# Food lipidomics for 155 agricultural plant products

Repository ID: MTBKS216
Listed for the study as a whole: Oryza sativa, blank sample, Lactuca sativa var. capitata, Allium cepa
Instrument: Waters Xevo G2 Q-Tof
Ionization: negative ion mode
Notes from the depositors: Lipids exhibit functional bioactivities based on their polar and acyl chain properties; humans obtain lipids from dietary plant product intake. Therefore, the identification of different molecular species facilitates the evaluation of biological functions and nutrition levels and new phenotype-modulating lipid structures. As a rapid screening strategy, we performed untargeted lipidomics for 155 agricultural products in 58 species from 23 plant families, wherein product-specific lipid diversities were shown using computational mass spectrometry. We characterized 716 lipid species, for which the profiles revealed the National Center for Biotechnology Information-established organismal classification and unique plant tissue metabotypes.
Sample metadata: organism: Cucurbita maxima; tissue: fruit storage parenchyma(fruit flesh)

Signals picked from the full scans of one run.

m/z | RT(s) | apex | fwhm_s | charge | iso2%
704.614 | 365 | 2.2e2 | 2 | - | -
693.450 | 365 | 5.7e2 | 5 | - | -
927.678 | 365 | 3.8e2 | 3 | - | -
123.059 | 365 | 2.4e2 | 2 | - | -
900.656 | 365 | 6.6e2 | 4 | - | -
888.660 | 365 | 4.2e2 | 1 | - | -
979.776 | 365 | 2.3e2 | 3 | - | -
692.436 | 366 | 3.1e2 | 2 | - | -
945.703 | 366 | 2.6e2 | 3 | - | -
882.614 | 366 | 3.6e2 | 1 | - | -
959.732 | 366 | 3.2e2 | 2 | - | -
702.603 | 366 | 2.4e2 | 2 | 1 | -
886.678 | 366 | 4.4e2 | 2 | - | -
877.653 | 366 | 3.4e2 | 4 | - | -
928.692 | 366 | 4.3e2 | 4 | - | -
107.025 | 366 | 4.2e2 | 2 | - | -
944.679 | 366 | 2.9e2 | 2 | - | -
174.955 | 366 | 2.3e2 | 4 | - | -
670.453 | 367 | 7.2e2 | 3 | - | -
875.634 | 367 | 6.8e2 | 2 | - | -
485.278 | 367 | 3.0e2 | 1 | - | -
180.838 | 367 | 7.0e2 | 4 | - | -
957.739 | 367 | 3.9e2 | 3 | - | -
878.639 | 367 | 3.9e2 | 1 | - | -
123.056 | 367 | 3.3e2 | 2 | - | -
158.974 | 367 | 5.8e2 | 2 | - | -
146.877 | 368 | 2.8e2 | 3 | - | -
875.645 | 368 | 6.3e2 | 3 | - | -
691.439 | 368 | 5.7e2 | 4 | - | -
898.678 | 368 | 3.2e2 | 6 | - | -
1101.744 | 368 | 2.7e2 | 3 | - | -
901.662 | 369 | 4.7e2 | 4 | - | -
862.690 | 369 | 3.6e2 | 3 | - | -
724.651 | 370 | 4.7e2 | 5 | - | -
692.444 | 370 | 3.1e2 | 5 | - | -
724.636 | 370 | 5.2e2 | 5 | - | -
137.035 | 370 | 2.5e2 | 4 | - | -
898.700 | 370 | 2.3e2 | 7 | - | -
122.034 | 371 | 3.2e2 | 4 | - | -
199.808 | 371 | 2.8e2 | 3 | - | -
221.844 | 372 | 3.2e2 | 3 | - | -
219.845 | 372 | 4.2e2 | 3 | - | -
322.713 | 372 | 4.1e2 | 4 | - | -
948.712 | 372 | 2.7e2 | 3 | - | -
960.754 | 372 | 2.4e2 | 3 | - | -
1030.765 | 372 | 6.9e2 | 4 | - | -
692.434 | 372 | 5.1e2 | 3 | - | -
697.478 | 372 | 4.4e2 | 6 | - | -
852.646 | 372 | 4.2e2 | 6 | - | -
938.717 | 372 | 2.8e2 | 4 | - | -
1029.745 | 373 | 7.0e2 | 7 | - | -
960.719 | 373 | 4.6e2 | 2 | - | -
804.572 | 373 | 3.0e2 | 4 | - | -
691.439 | 373 | 5.6e2 | 5 | - | -
927.696 | 373 | 3.8e2 | 7 | - | -
840.645 | 373 | 3.7e2 | 2 | - | -
672.473 | 373 | 2.9e2 | 6 | - | -
959.742 | 373 | 5.1e2 | 2 | - | -
1003.738 | 373 | 4.8e2 | 1 | - | -
162.840 | 373 | 3.6e2 | 4 | - | -
100.933 | 373 | 2.6e2 | 2 | - | -
693.442 | 374 | 5.1e2 | 4 | 1 | -
931.712 | 374 | 3.9e2 | 4 | - | -
150.066 | 374 | 2.7e2 | 3 | - | -
125.036 | 374 | 2.2e2 | 2 | - | -
947.702 | 375 | 4.8e2 | 2 | - | -
127.054 | 375 | 2.4e2 | 3 | - | -
949.733 | 375 | 7.6e2 | 4 | - | -
148.050 | 376 | 2.4e2 | 4 | - | -
902.673 | 376 | 7.4e2 | 6 | - | -
888.686 | 376 | 6.3e2 | 5 | - | -
142.885 | 377 | 3.5e2 | 3 | - | -
322.725 | 377 | 2.7e2 | 2 | - | -
904.663 | 377 | 2.6e2 | 2 | - | -
670.446 | 378 | 6.6e2 | 7 | - | -
932.716 | 378 | 3.7e2 | 4 | - | -
949.707 | 378 | 6.3e2 | 3 | - | -
841.650 | 378 | 6.1e2 | 3 | - | -
929.708 | 378 | 6.1e2 | 6 | - | -
1006.797 | 378 | 4.8e2 | 1 | - | -
938.645 | 378 | 3.6e2 | 6 | - | -
142.881 | 378 | 3.1e2 | 4 | - | -
694.446 | 378 | 3.0e2 | 2 | - | -
946.695 | 378 | 2.7e2 | 2 | - | -
691.433 | 378 | 7.3e2 | 12 | - | -
182.838 | 378 | 2.3e2 | 4 | - | -
693.450 | 379 | 6.8e2 | 6 | - | -
974.716 | 379 | 4.4e2 | 6 | - | -
955.731 | 379 | 7.0e2 | 2 | - | -
923.702 | 379 | 3.3e2 | 2 | - | -
693.464 | 379 | 7.4e2 | 3 | - | -
931.734 | 379 | 3.2e2 | 5 | 1 | -
123.056 | 379 | 3.0e2 | 3 | - | -
926.608 | 379 | 6.6e2 | 5 | - | -
958.745 | 379 | 5.3e2 | 1 | - | -
930.706 | 379 | 5.2e2 | 3 | - | -
974.731 | 380 | 4.7e2 | 3 | - | -
950.736 | 380 | 3.2e2 | 2 | - | -
956.737 | 380 | 6.1e2 | 3 | - | -
946.702 | 380 | 5.9e2 | 6 | - | -
